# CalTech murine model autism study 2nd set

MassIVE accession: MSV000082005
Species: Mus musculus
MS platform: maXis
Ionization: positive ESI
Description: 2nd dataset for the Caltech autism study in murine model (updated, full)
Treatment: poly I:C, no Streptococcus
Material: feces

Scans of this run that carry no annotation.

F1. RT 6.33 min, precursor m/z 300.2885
109.0959=16|112.9931=13|121.1036=24|156.1776=16|175.0427=20|185.0482=15|235.1550=19|247.1212=13|259.1794=15|262.1325=15|279.1639=14|280.2625=31|281.2719=23|282.2799=92|283.2809=15|288.1997=16|298.2750=22|300.2904=100

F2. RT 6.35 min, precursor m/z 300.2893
93.0707=15|95.0864=12|121.1008=25|136.0856=12|136.1205=13|191.1619=12|225.1336=19|228.1180=19|228.2701=13|239.1324=13|246.1484=17|250.1513=12|260.1866=13|280.2648=13|281.2696=15|283.2835=23|285.1325=13|300.2906=100

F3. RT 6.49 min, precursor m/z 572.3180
122.0610=8|140.0708=14|158.0808=33|176.0917=31|220.0356=10|294.0713=9|299.2570=81|300.2609=18|500.2780=9|509.2536=6|518.2881=45|519.2878=6|536.2983=5|554.3087=6|569.2726=50|570.2797=27|570.4154=6|572.3193=100

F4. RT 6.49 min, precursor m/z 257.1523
95.0848=42|147.1164=59|167.2176=67|169.0514=40|175.0817=52|177.0879=47|177.1639=36|179.0896=47|212.2071=41|215.1144=47|225.1293=100|234.1395=73|236.1292=34|239.0988=33|243.1200=34|245.1363=40|246.1392=49|246.2840=33

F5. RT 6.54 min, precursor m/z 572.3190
122.0581=13|140.0709=17|158.0813=19|176.0932=21|220.0370=7|294.0732=8|299.2577=70|300.2615=19|386.2331=4|500.2796=11|518.2864=42|519.2908=10|536.3012=6|537.3021=7|554.3015=7|569.2898=8|570.2903=4|572.3215=100

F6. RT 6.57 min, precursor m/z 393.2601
75.0247=3|86.0613=8|101.0565=2|132.0629=2|136.0638=2|188.0420=2|193.0828=2|200.9018=3|251.0598=3|271.2436=2|347.2613=3|357.2477=3|365.7894=2|373.3027=3|375.3055=5|390.2422=3|391.3241=16|393.2602=100

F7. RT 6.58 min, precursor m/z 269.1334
85.0997=51|93.8987=41|109.0997=44|136.9311=51|138.0505=44|172.9544=32|187.9217=43|188.9227=100|207.2138=44|211.9337=36|212.9491=45|214.9869=36|224.0065=36|231.9649=64|239.9726=32|246.9172=32|248.1022=41|254.1972=39

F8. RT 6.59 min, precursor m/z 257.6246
133.0977=16|135.0820=13|136.9302=100|154.9435=37|170.0779=14|172.8802=14|172.9514=57|190.9624=41|192.9560=13|197.9810=16|204.1078=12|204.1793=14|210.9637=12|214.9751=12|228.9791=13|229.1517=15|234.1322=15|240.1667=16

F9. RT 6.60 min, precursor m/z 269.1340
95.0851=53|122.9005=45|123.1125=38|169.0534=95|188.9294=35|195.9478=38|210.9575=41|211.9540=39|213.9556=58|214.9556=42|215.1185=38|226.2272=41|235.1549=38|244.9563=100|246.9517=41|247.1468=41|253.9484=36|259.1250=50

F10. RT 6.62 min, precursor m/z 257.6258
118.9180=22|131.0468=17|136.9294=86|154.9404=94|155.1072=18|167.0616=21|172.9553=100|174.9466=21|180.9568=21|190.9634=25|228.9790=17|229.0666=11|229.2016=13|230.9924=23|241.1571=19|246.9906=63|249.1158=24|256.0281=20

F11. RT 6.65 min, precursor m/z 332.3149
76.0462=3|93.0743=3|103.0181=4|113.0579=3|117.0779=2|122.0812=12|149.0608=7|163.0718=2|180.0839=3|189.1626=5|265.0563=2|266.0255=3|284.2942=3|302.1449=3|315.0912=2|330.2670=3|330.3010=9|332.3183=100

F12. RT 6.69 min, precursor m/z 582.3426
146.0593=56|174.0547=24|192.0652=100|193.0722=7|299.2601=10|355.2592=33|356.2596=12|497.2902=13|515.2936=9|516.3137=9|533.3157=7|538.3116=7|546.3148=7|561.3085=27|562.3148=14|579.3029=8|579.3693=10|580.3304=6

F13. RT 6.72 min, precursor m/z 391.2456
77.0016=2|123.1159=3|125.0973=2|145.1036=2|147.1150=2|156.0743=4|163.1487=2|168.0356=2|243.0705=2|281.1667=3|345.8392=2|371.2199=2|371.2665=2|382.7253=3|389.2298=2|389.2696=4|389.3182=2|391.2436=100

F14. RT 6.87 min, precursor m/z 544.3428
133.0991=7|184.0721=100|185.0760=11|271.0935=5|340.1972=7|361.2702=7|496.1719=5|498.4889=9|505.3301=5|507.4867=15|527.3267=5|528.2402=4|541.2263=5|541.2832=6|541.3058=6|542.3163=5|542.3792=5|544.3380=67

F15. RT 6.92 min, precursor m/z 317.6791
145.1011=12|147.1168=11|205.1233=9|248.1598=9|251.1451=17|257.1645=13|283.1542=45|283.2445=9|284.1537=11|294.1596=24|295.1671=97|296.1661=15|297.1582=13|305.1662=12|306.1745=73|306.6740=18|307.1964=100|307.6981=21

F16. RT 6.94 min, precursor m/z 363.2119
83.0615=2|95.0836=2|119.0809=2|137.0439=3|159.1127=2|204.0786=3|252.1836=3|268.1423=3|326.2674=3|331.7142=3|337.0146=3|345.0404=2|345.1494=2|346.2418=3|357.2203=2|361.2306=21|361.7057=2|363.2128=100

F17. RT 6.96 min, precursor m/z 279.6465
87.0990=10|104.1093=41|112.9933=38|119.0739=11|125.0013=20|131.0788=13|136.9279=19|158.0403=25|162.9483=17|165.0331=10|167.0265=10|172.9557=25|184.0723=100|190.9626=16|208.1469=13|211.1773=10|228.9777=14|240.0961=20

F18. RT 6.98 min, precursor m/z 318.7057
81.0695=12|123.1155=13|135.1176=14|147.1150=11|174.0916=8|248.1656=12|249.1625=14|251.1338=10|257.1627=14|266.1692=8|282.1587=8|286.6834=27|290.1601=8|295.6935=19|304.6923=8|307.1987=100|307.6971=37|308.2023=9

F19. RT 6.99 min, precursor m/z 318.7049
96.9973=9|153.0499=8|191.1854=9|218.1335=11|239.1530=17|248.1630=18|248.8528=8|257.1659=14|266.1610=10|276.1245=9|287.1987=9|295.6880=18|304.6985=11|307.1986=100|307.7054=35|308.7047=10|311.1340=9|316.2065=52

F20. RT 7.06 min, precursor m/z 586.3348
122.0586=16|140.0703=26|158.0811=53|159.0831=7|176.0908=33|220.0347=7|276.0662=5|294.0717=7|313.2735=100|314.2762=26|454.2939=4|514.2920=11|532.3041=45|533.3104=12|550.3047=12|551.3165=5|568.3197=8|586.3364=94

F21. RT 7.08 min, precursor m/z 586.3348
122.0587=16|128.0710=5|140.0675=14|158.0799=41|176.0907=30|220.0313=8|294.0706=7|313.2722=100|314.2773=23|438.1972=3|514.2954=17|532.3042=52|533.3108=16|550.3134=14|568.3231=6|569.3245=4|569.3654=3|586.3368=85

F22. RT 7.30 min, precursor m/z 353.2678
95.0848=9|109.1070=7|128.1235=7|131.0826=8|149.1292=9|183.1349=11|233.2294=14|246.1040=7|261.2198=16|263.8849=8|278.1681=7|279.2280=15|287.7171=14|331.2729=7|345.6691=8|351.2050=8|351.2775=11|353.2727=100

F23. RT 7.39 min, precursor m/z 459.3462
119.0846=12|121.1007=14|145.0997=16|147.1160=14|149.1319=18|173.1307=16|175.1464=21|177.1628=77|187.1466=39|189.1636=18|201.1631=36|203.1772=15|233.1512=32|247.1682=48|423.3239=60|441.3358=100|442.3388=26|459.3490=71

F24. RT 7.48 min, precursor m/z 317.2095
83.0858=6|93.0671=7|174.0209=6|177.0143=7|185.0402=8|242.1233=6|242.7661=9|250.1369=6|261.0952=6|262.1538=7|264.1310=9|265.2704=7|298.1976=10|299.1618=8|299.2406=7|304.9327=7|315.1900=12|317.2086=100

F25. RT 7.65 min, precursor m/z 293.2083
111.1198=12|135.1148=9|136.0857=10|137.0988=9|156.0394=9|181.1205=8|198.1289=9|227.1349=8|228.9765=8|235.0576=9|242.1636=10|247.0953=12|255.0316=10|260.7179=10|264.1385=17|280.1833=9|288.1242=8|293.2081=100

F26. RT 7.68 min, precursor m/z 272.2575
97.9932=10|118.9177=8|124.0491=10|136.9318=17|151.1608=13|158.0835=9|172.9541=18|207.2081=9|211.9725=9|212.2074=10|229.2812=8|235.1985=12|244.2604=24|254.2443=22|255.1638=10|257.1847=11|261.1398=8|272.2591=100

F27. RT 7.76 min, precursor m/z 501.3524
133.0975=3|397.2396=15|415.2498=10|416.2534=3|433.2634=34|433.7103=3|434.2634=12|451.2737=59|452.2725=13|453.2759=5|479.2658=19|480.2632=6|481.2728=3|481.3450=4|498.3285=4|498.3733=5|499.3392=55|501.3535=100

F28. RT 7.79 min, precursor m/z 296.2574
97.0649=4|110.0559=6|136.9298=4|141.0224=4|143.0858=4|172.9504=5|197.1536=3|221.0679=4|221.1132=5|222.1910=4|228.9761=6|250.2557=17|251.2457=4|272.1646=3|278.2463=100|279.2495=35|280.2333=4|296.2606=54

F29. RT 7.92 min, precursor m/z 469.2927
75.0432=7|83.0868=5|86.0973=5|97.1049=8|98.9862=13|111.1206=6|128.9096=7|133.1071=5|134.1062=5|155.0099=100|161.1380=6|173.0201=21|229.0464=56|297.2752=8|346.1885=6|395.2477=8|449.2411=7|469.2909=63

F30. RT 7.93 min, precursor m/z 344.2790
76.0396=90|81.0685=12|121.1035=27|123.0355=7|123.1131=8|149.1225=7|163.0757=15|195.9621=8|231.1015=7|233.2315=16|251.8132=7|264.2685=22|279.2246=7|280.2433=7|296.1587=7|326.2709=100|327.2665=30|344.2808=65

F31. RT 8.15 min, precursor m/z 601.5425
83.0845=2|97.1024=2|115.0746=3|121.1001=2|149.1334=4|153.1277=3|157.1243=2|167.1412=5|181.1586=4|216.0612=4|247.2426=6|265.2526=19|266.2569=2|283.2622=100|284.2647=20|341.3007=3|544.3361=2|598.3734=2

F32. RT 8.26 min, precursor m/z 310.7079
145.1019=7|175.1472=6|187.1465=12|211.1431=8|231.1600=19|238.1470=5|240.1642=88|249.1674=11|258.1725=7|287.6900=16|296.6983=10|299.1424=5|299.2010=100|299.7016=48|300.2024=12|308.2025=33|308.7093=11|309.1287=7

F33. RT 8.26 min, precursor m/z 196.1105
77.0412=13|81.0708=24|86.0677=11|123.1221=10|131.0004=10|135.0290=12|135.1162=17|143.9822=11|149.0093=35|153.0057=9|154.9460=10|158.0772=11|167.0216=23|175.1432=7|193.2055=15|196.1107=100

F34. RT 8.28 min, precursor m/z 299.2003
95.0888=49|107.0840=24|133.0987=26|149.0122=20|149.1321=28|175.1413=16|205.1887=23|211.1414=39|240.1619=63|241.1368=17|241.1686=17|249.1656=36|287.6899=57|288.7026=36|296.6961=23|297.1956=16|297.2634=22|299.2028=100

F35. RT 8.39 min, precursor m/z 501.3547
126.0922=2|145.0996=2|177.0555=2|205.0532=2|209.1608=2|228.9120=2|250.1636=2|258.2324=2|367.6931=2|455.2967=2|482.3672=2|498.3283=3|498.3574=3|498.4057=2|499.2501=2|499.3284=16|499.3935=2|501.3536=100

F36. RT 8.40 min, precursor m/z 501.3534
136.0832=3|177.0547=5|179.0919=3|184.0712=4|193.0660=3|252.2770=4|317.2020=4|330.2611=3|330.6535=3|374.7960=4|385.6994=4|398.2435=4|473.0706=3|498.3666=4|498.3781=4|499.3275=37|499.8087=4|501.3535=100

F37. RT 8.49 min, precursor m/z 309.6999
97.9908=14|115.9995=13|145.1022=14|147.1172=18|163.1398=12|229.1587=11|230.1512=13|239.1565=77|248.1606=39|249.1659=18|257.1677=23|275.1719=12|287.6921=15|296.6917=14|298.1934=100|298.6950=68|307.1939=51|307.6981=21

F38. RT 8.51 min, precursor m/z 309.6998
97.9909=15|119.0817=18|121.1021=13|131.0838=20|139.0160=14|161.1308=16|230.1514=16|239.1545=50|240.1586=14|248.1605=48|257.1684=23|266.1695=20|287.1832=17|297.1917=13|298.1909=100|298.6971=37|299.1965=29|307.1986=49

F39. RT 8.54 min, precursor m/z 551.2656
393.2079=2|407.2194=3|408.2292=3|421.2432=2|423.2509=2|435.2229=4|436.2264=3|451.2492=4|464.2194=2|495.2758=3|507.2312=2|508.2468=2|523.2690=14|524.2749=5|525.2775=2|536.2459=2|548.2993=2|551.2639=100

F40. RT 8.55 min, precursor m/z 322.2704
93.0701=4|97.9866=4|131.0862=5|141.9815=7|153.0861=4|163.0592=4|172.0173=4|193.1222=4|240.1308=4|242.1547=5|249.1522=5|262.2352=3|277.1791=7|292.1308=4|292.1946=26|300.7118=4|303.6978=4|322.2738=100

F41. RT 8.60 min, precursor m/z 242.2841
116.0358=6|130.9976=12|149.0096=17|151.0731=6|167.0211=5|170.0269=8|175.0941=9|184.1032=9|185.0996=5|189.1203=9|206.2035=4|212.1109=7|221.0314=5|221.1164=38|225.0466=5|229.0761=5|231.1409=6|242.2849=100

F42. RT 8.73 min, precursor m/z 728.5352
131.0015=2|149.0118=3|197.1178=1|206.1240=2|243.1428=4|263.2390=1|319.1923=1|337.2043=7|374.2570=38|374.7578=17|375.2595=4|377.2653=100|378.2682=16|379.2671=2|551.3972=16|551.8985=14|552.3979=4|552.8970=2

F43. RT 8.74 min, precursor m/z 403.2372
174.0894=8|176.1063=3|188.1071=17|198.0904=3|202.1235=6|213.1146=6|216.1370=3|228.1389=15|311.2373=3|345.1581=3|347.1758=5|359.1717=3|373.1911=12|374.1954=4|387.2098=4|388.2131=7|401.2648=21|403.2372=100

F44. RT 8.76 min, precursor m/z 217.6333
81.0688=48|130.9973=28|146.9227=18|149.0119=53|167.0197=19|183.1133=45|184.0914=13|192.0859=12|192.1189=100|195.1169=15|197.1209=30|199.0652=18|199.1157=14|203.0655=20|204.1292=20|206.1241=34|209.1023=13|213.0712=15

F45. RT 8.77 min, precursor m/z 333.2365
109.1026=19|197.1192=23|206.1252=43|217.0775=20|231.0871=16|241.1106=18|245.1050=17|259.1180=22|273.1351=47|274.1369=19|290.1258=15|292.2207=30|299.1602=15|301.2223=64|303.2154=14|310.2296=100|310.7228=21|329.2155=20

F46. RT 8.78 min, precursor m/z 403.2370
151.0732=4|173.0826=7|174.0898=12|188.1066=21|189.1140=4|212.1034=4|213.1131=4|228.1364=16|263.2379=4|305.1668=4|345.1568=9|373.1905=13|374.1996=9|374.2600=5|387.1999=4|388.2113=9|401.2649=96|403.2359=100

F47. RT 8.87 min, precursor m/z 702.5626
347.1980=1|347.2557=3|348.2861=100|349.2896=19|350.2906=2|374.2621=1|377.2647=45|378.2705=9|379.2700=1|700.3190=1|700.4663=1

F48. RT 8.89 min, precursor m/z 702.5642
148.0493=1|285.2424=2|288.1172=1|347.1932=1|347.2515=4|348.2121=1|348.2860=100|349.2415=1|349.2912=19|350.2930=3|377.2660=61|378.2708=13|379.2727=2|700.3235=1|700.4468=1

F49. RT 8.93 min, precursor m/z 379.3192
123.0438=100|124.0477=5|137.0573=7|151.0712=3|163.0740=3|166.0945=2|193.1164=2|263.1986=3|305.2459=8|333.2417=30|334.2458=4|335.1888=4|336.1880=2|361.3107=28|362.3111=14|377.2117=2|377.2651=69|379.3216=63

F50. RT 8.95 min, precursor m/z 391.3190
95.0869=7|97.0378=8|123.0437=71|137.0621=14|149.0559=12|150.0671=7|163.0706=10|177.0860=8|179.0785=8|203.1784=7|219.1429=7|261.1278=8|317.2551=8|331.2608=10|373.3113=100|374.3169=22|389.3049=26|391.3155=52

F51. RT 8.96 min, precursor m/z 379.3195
97.1026=5|111.0733=4|123.0143=4|123.0431=100|124.0461=19|137.0589=6|143.8852=4|164.1477=5|204.1155=3|263.2057=5|283.1875=4|333.2433=34|334.2475=3|335.1866=4|345.2391=3|361.3146=33|377.2665=72|379.3206=55

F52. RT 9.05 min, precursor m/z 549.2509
391.1889=3|405.2054=3|405.3409=2|419.1795=2|419.2204=3|420.2299=3|421.2371=6|433.1989=4|434.2128=3|447.2180=5|461.1994=6|475.2071=3|492.2138=2|493.2657=7|521.2540=11|522.2631=5|536.9919=3|549.2485=100

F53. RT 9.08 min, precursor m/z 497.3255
97.0988=8|98.9830=42|125.1320=6|137.0597=18|155.0083=100|173.0203=47|229.0032=7|229.0451=69|230.0483=15|237.1266=7|249.2585=7|390.3443=9|423.2842=20|450.2485=6|495.3022=14|495.3411=8|495.3561=9|497.3181=64

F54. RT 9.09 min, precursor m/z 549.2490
369.3287=2|391.1917=4|392.1880=2|405.2084=6|420.2143=3|421.2382=7|433.2032=6|434.2361=2|447.2207=3|449.2251=4|461.1930=5|493.2604=8|494.2664=2|503.2457=3|521.2548=16|522.2574=5|531.3016=5|549.2496=100

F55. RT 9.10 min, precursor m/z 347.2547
93.0686=8|111.1128=7|135.1129=9|175.1462=6|176.9820=6|199.9882=6|201.0904=9|229.0469=6|231.1369=6|268.2599=6|279.1819=10|285.2221=7|294.1285=8|303.6861=7|308.2526=6|345.2575=9|345.2910=7|347.2562=100

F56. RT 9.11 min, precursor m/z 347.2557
81.0679=6|83.0823=8|205.1574=5|221.0324=5|231.1481=6|233.0751=5|295.1953=5|313.2715=7|315.2077=7|315.3845=6|326.2289=6|329.2039=5|331.2050=7|331.2812=5|332.2874=5|345.2515=17|345.2823=13|347.2550=100

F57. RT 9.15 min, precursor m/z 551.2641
104.1070=12|184.0726=39|185.0766=4|369.3360=5|422.2453=4|435.2170=5|461.1921=4|463.2139=4|475.2106=4|490.2328=7|495.2678=4|505.2602=8|523.2701=12|531.2855=4|533.2944=4|537.0088=4|549.2517=18|551.2663=100

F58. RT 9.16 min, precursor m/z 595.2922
420.1846=2|433.1982=4|435.2534=3|447.2162=4|448.2291=3|462.2368=5|463.2458=3|464.2422=2|478.2644=3|507.2330=2|520.2480=3|521.2533=3|535.2678=15|536.2669=5|579.2590=2|580.2629=4|592.3761=2|595.2932=100

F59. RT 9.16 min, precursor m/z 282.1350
134.1018=6|167.0891=7|194.0850=9|196.0996=6|207.0856=12|214.0997=25|215.1094=8|222.1117=15|223.1208=15|224.1304=9|229.1209=16|230.1255=7|241.1211=23|252.1252=100|253.1289=15|264.1278=41|275.1905=7|282.1346=43

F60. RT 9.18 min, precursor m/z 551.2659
104.1060=13|177.0589=3|184.0721=46|369.3376=4|393.2054=4|407.2229=4|408.2268=4|434.2057=3|449.2317=3|463.2113=5|491.2387=3|495.2729=3|505.2576=4|523.2655=13|524.2724=5|549.2433=9|549.3873=3|551.2661=100
